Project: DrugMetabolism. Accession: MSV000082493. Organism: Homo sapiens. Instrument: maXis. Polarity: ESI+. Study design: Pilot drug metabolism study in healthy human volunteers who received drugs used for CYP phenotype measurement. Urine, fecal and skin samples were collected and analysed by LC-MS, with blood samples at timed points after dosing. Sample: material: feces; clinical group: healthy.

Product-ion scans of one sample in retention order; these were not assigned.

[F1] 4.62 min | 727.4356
mz,intensity
85.0989,9
89.0544,16
131.0677,12
133.0862,29
144.0750,10
177.1124,33
188.1023,17
199.1266,15
221.1379,19
247.2089,20
265.1669,19
291.2298,30
292.2341,10
309.1851,14
333.2177,12
451.2336,14
716.4380,13
724.4312,24
724.9558,160
725.3683,10
725.4567,142
727.4342,999

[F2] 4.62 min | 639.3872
mz,intensity
85.0974,10
89.0558,31
133.0850,47
144.0750,10
146.0911,9
165.0916,18
177.1115,34
199.1276,10
221.1388,15
243.1495,12
247.2043,15
291.2355,16
335.2600,13
338.1061,10
339.1579,22
451.2306,10
628.3935,12
628.8872,13
636.3729,21
636.9052,72
637.4059,65
639.3821,999

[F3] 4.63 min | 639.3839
mz,intensity
89.0556,24
127.1460,10
131.0687,11
133.0840,46
155.0964,13
165.0893,17
177.1119,33
188.1036,9
199.1246,20
221.1397,36
243.1522,17
247.2044,15
265.1667,18
291.2312,29
335.2607,10
339.1623,25
628.3925,41
628.8909,20
636.3760,20
636.9020,117
637.4080,74
639.3817,999

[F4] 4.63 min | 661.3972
mz,intensity
85.0997,10
89.0561,29
133.0836,30
144.0736,11
155.0982,11
165.0901,11
166.0892,24
168.1067,12
177.1118,24
199.1244,14
210.1164,12
221.1408,15
243.1523,17
247.2039,15
291.2371,23
365.1353,26
650.4048,16
650.9094,14
658.3957,16
658.9161,75
659.4196,75
661.3951,999

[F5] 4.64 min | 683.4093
mz,intensity
89.0572,29
133.0841,43
144.0760,17
165.0886,14
177.1122,39
188.1016,13
210.1166,16
221.1373,37
243.1478,21
247.2062,15
291.2330,33
292.2346,11
337.1045,16
365.1387,59
366.1360,29
407.2007,10
451.2296,13
672.4230,18
680.4086,23
680.9339,120
681.4300,108
683.4081,999

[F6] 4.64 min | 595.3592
mz,intensity
89.0561,34
121.0639,9
133.0843,51
165.0904,8
177.1108,52
199.1259,18
209.1179,8
221.1384,20
235.1329,10
243.1509,15
247.2048,10
291.2333,10
292.2406,8
451.2300,10
495.2572,7
521.3026,7
584.3659,20
584.8670,15
592.3455,23
592.8794,39
593.3785,47
595.3563,999

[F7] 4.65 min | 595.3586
mz,intensity
85.0970,12
87.0401,12
89.0560,26
121.0620,12
133.0835,53
155.0959,11
165.0934,8
166.0898,14
177.1122,39
199.1257,11
221.1395,23
232.1314,8
247.2050,19
265.1684,8
291.2332,13
521.3017,9
584.3710,8
584.8690,13
592.3409,32
592.8710,42
593.3768,43
595.3557,999

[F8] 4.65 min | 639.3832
mz,intensity
87.0404,11
89.0554,34
124.0794,22
133.0857,34
144.0819,13
147.0827,11
165.0856,11
166.0910,30
177.1105,34
221.1360,17
243.1529,13
339.1525,13
407.2076,11
451.2361,15
495.2544,13
628.3761,11
628.8785,13
636.3732,29
636.4326,11
636.9030,64
637.4101,69
639.3837,999

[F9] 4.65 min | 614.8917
mz,intensity
85.0967,100
89.0608,143
102.0650,118
131.0676,103
133.0852,368
165.0892,127
166.0913,135
168.1063,130
177.1131,137
188.1027,131
221.1393,240
243.1532,112
254.1440,141
289.1865,98
291.2305,192
333.2209,101
337.1086,101
407.2078,98
606.3829,255
606.8689,194
613.3613,98
614.8918,999

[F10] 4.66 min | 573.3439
mz,intensity
89.0571,18
131.0694,11
133.0865,25
144.0764,19
177.1115,31
188.1045,11
199.1252,27
221.1400,22
232.1256,11
247.2080,11
265.1652,12
337.1060,12
499.2874,11
499.7825,18
562.3580,29
562.8530,18
570.3369,45
570.6738,21
570.8550,56
571.0038,22
571.3665,63
573.3434,999

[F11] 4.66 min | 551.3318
mz,intensity
85.1022,19
89.0556,29
124.0785,12
133.0848,43
134.0847,12
165.0924,22
166.0953,10
177.1139,26
221.1432,10
232.1318,8
276.1513,9
291.2262,12
311.2079,17
333.2197,8
451.2414,10
540.3317,24
540.8342,8
548.3261,23
548.8227,25
548.8574,17
549.3304,28
551.3303,999

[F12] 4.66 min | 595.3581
mz,intensity
85.0985,13
89.0582,34
133.0836,81
177.1047,27
199.1260,16
221.1379,22
243.1503,16
254.1470,12
291.2292,19
301.1581,16
333.2178,11
355.2289,12
407.2043,13
562.3481,13
584.3636,13
584.8658,19
592.3497,35
592.4139,19
592.8166,16
592.8777,91
593.3809,57
595.3560,999

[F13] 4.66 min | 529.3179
mz,intensity
89.0550,40
102.0643,19
133.0850,82
142.0936,8
165.0932,15
177.1119,45
183.1733,21
188.1035,19
221.1425,14
291.2328,28
292.2396,9
311.7113,11
455.2645,16
495.2555,9
518.3259,17
518.8307,26
525.2935,12
526.3131,46
526.8126,35
526.9778,11
527.3131,28
529.3178,999

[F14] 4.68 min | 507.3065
mz,intensity
85.0975,28
87.0408,11
89.0563,37
102.0653,14
117.0934,11
121.0630,17
127.1473,15
133.0840,79
165.0894,11
166.1020,17
247.1996,11
291.2360,12
298.1493,10
411.2260,13
437.1559,11
440.1636,28
444.1971,13
469.3423,10
504.2926,44
504.8016,32
505.3162,35
507.3050,999

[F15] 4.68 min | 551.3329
mz,intensity
111.0751,18
121.0653,22
133.0815,59
146.0995,25
155.0992,19
177.1184,28
188.1032,18
210.1157,23
221.1424,16
243.1528,34
271.1517,16
279.8272,16
291.2343,16
451.2393,30
495.2620,17
540.3503,21
548.3203,39
548.6440,16
548.8334,52
549.3211,27
549.3606,16
551.3299,999

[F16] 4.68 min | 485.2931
mz,intensity
85.0987,27
89.0571,28
102.0647,21
117.0918,21
121.0665,47
127.1460,31
133.0836,52
143.1145,21
155.0975,40
157.1712,21
221.1445,39
292.2165,20
337.1041,24
402.1631,20
419.1765,34
420.2374,21
423.1036,20
474.3138,20
482.3032,20
482.7787,30
482.8194,26
485.2905,999

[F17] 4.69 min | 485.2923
mz,intensity
89.0576,46
102.0656,30
147.0893,25
149.0963,18
199.1244,17
210.1274,18
213.0319,19
232.1248,18
255.1492,21
291.2535,33
371.3472,20
391.0923,17
401.1725,48
403.8206,20
419.1803,30
434.2466,17
462.7063,25
482.2912,46
482.3803,19
482.7842,25
483.2839,50
485.2914,999

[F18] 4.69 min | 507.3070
mz,intensity
85.0986,58
89.0522,19
109.0948,20
133.0851,61
149.0583,42
177.1080,24
188.1064,19
218.1127,19
221.1361,33
261.1186,20
265.1512,22
339.0403,24
339.2914,36
375.2036,25
433.2441,19
435.1626,29
443.2495,21
455.0263,27
496.3615,21
504.7993,59
505.2971,24
507.3033,999

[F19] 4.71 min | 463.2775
mz,intensity
89.0550,89
121.0647,38
133.0818,67
141.1212,48
144.0736,52
161.1290,38
165.0817,41
198.1095,40
199.1106,45
210.1202,41
275.3381,40
324.7814,49
337.0948,63
339.0613,41
341.3877,41
389.2220,41
425.3358,40
430.2826,45
438.2531,45
446.3140,40
461.2885,57
463.2763,999

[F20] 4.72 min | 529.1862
mz,intensity
86.0992,29
155.0918,30
166.0959,47
177.1057,31
199.1265,62
210.1240,43
243.0832,31
243.1544,39
247.2032,41
263.1481,31
474.3559,29
475.2554,29
499.0155,44
517.6032,30
518.8297,53
518.8616,47
526.4506,31
526.6466,120
526.8378,39
526.9766,280
527.3111,167
529.1832,999

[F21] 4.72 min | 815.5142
mz,intensity
133.0843,23
196.0205,26
199.0920,39
215.1042,27
221.0036,27
287.1454,25
310.9207,29
336.2768,29
344.7363,27
346.8504,28
500.3718,37
515.2469,24
645.8327,27
730.3958,45
778.5215,27
786.4752,27
811.4373,32
811.5605,46
811.9919,28
812.5377,61
813.3274,40
815.5153,999

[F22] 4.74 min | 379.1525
mz,intensity
79.0544,58
80.9456,132
132.9876,44
139.0564,38
149.0256,53
155.1101,49
175.1469,29
195.1185,45
231.1856,45
276.0810,34
287.0622,40
319.2354,105
320.2293,102
341.2104,130
342.2144,29
345.2315,33
353.2019,72
356.2155,56
363.3115,38
371.1983,44
377.1929,33
379.1516,999

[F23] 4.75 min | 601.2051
mz,intensity
89.0548,22
133.0855,22
191.0883,12
233.0778,58
234.0790,10
265.1885,17
381.0961,85
422.3705,10
435.7657,14
483.8329,10
521.2863,13
521.7838,10
527.3109,14
566.3464,10
569.5802,11
574.6304,11
580.9831,11
597.3879,24
598.7688,10
599.3673,10
599.4066,11
601.2043,999

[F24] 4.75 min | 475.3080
mz,intensity
99.1304,45
127.0868,40
133.0831,86
143.1054,33
144.0699,49
165.0952,37
166.0869,41
175.1022,41
183.2174,36
222.0462,33
319.2432,33
342.1304,38
345.0152,44
348.8572,33
394.2346,46
427.3187,82
428.7524,44
437.3438,49
464.3432,49
472.7919,38
473.3445,545
475.3079,999

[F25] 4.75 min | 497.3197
mz,intensity
89.0575,50
102.0721,42
133.0823,73
139.1103,27
155.0942,30
159.0836,30
166.0869,30
177.1202,37
188.1034,52
199.1190,73
219.1743,27
221.1361,51
235.1152,24
289.1729,25
343.1857,30
395.7292,39
459.2020,31
494.8098,46
495.2943,28
495.3333,26
495.3973,49
497.3178,999

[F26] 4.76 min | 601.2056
mz,intensity
89.0519,9
133.0853,14
146.0898,8
177.1119,11
199.1225,7
233.0796,32
243.1579,7
254.1432,8
283.2684,16
307.2275,9
312.1621,7
381.0980,42
382.0937,12
421.1270,9
422.1508,7
479.1217,9
479.1818,21
480.1678,8
537.1086,10
591.3694,7
598.3884,27
601.2038,999

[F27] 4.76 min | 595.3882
mz,intensity
85.0976,14
89.0558,17
133.0747,17
149.0629,17
163.0764,24
173.1175,17
177.1120,23
188.0998,15
268.1786,17
287.1427,13
289.1831,13
293.2106,21
365.1346,18
391.1860,17
393.9846,15
428.1671,17
467.2402,14
571.8527,19
592.0717,14
592.4072,16
593.3345,31
595.3802,999

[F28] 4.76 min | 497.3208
mz,intensity
89.0550,45
124.0805,45
133.0846,54
164.1012,18
177.1045,27
219.1894,21
232.1349,27
243.1450,24
269.0542,19
300.3179,20
340.1807,25
345.2495,19
406.2420,26
435.9984,24
479.3606,22
486.8271,46
494.3038,19
494.5716,23
494.8135,32
495.3140,18
495.3426,29
497.3192,999

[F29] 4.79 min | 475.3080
mz,intensity
89.0561,52
133.0840,80
142.0823,16
154.0849,17
177.1060,30
199.1266,19
210.1148,23
225.1060,16
233.0667,12
243.1488,17
357.2533,12
373.2234,15
373.7171,14
403.1921,13
413.1964,12
419.2246,15
455.1187,13
464.3282,19
472.2907,16
472.7992,28
473.3472,116
475.3070,999

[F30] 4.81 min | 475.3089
mz,intensity
85.0975,14
89.0562,35
99.1184,10
113.1311,13
133.0842,15
155.0984,11
155.1161,11
177.1143,31
221.1535,12
223.0639,10
323.2527,10
326.1807,11
331.1892,9
373.2276,12
373.7142,10
454.1746,11
455.3488,12
472.3007,38
472.8029,28
473.3124,14
473.3479,46
475.3069,999
